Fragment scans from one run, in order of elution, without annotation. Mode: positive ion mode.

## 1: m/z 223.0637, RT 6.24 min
91.057:5,109.076:5,111.092:4,112.087:6,136.087:7,140.118:4
149.024:4,163.058:10,165.115:4,177.073:7,177.114:13,207.032:9
209.012:7,223.064:100

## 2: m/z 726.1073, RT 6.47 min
91.058:27,223.034:22,223.064:76,225.044:100,227.022:21,242.997:47
259.011:26,261.008:61,299.062:48,469.012:38,487.024:26,543.033:42
617.048:23,691.070:86

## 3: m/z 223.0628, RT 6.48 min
91.057:7,91.890:5,94.087:2,120.851:2,136.087:4,138.102:3
177.073:3,177.113:7,207.033:8,209.013:7,223.064:100

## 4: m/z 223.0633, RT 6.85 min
91.888:19,94.958:11,97.076:11,112.087:12,122.073:9,124.087:12
136.087:37,138.102:11,163.058:17,177.113:31,223.064:100

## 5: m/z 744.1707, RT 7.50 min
91.057:70,149.045:30,167.056:55,221.084:16,225.043:20,239.095:60
299.062:94,344.976:16,355.070:26,400.983:19,418.995:100,460.951:16
489.055:38,534.971:17

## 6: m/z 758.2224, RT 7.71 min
91.057:39,149.045:21,167.056:33,221.085:8,225.043:20,239.095:24
281.051:12,285.010:9,299.062:100,344.977:15,355.070:13,359.029:35
415.038:11,429.089:11

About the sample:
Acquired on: Q Exactive
Study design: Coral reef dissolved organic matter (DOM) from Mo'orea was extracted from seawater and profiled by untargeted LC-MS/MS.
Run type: blank
Method: Q Exactive LC-MS/MS, PPL extract
Project: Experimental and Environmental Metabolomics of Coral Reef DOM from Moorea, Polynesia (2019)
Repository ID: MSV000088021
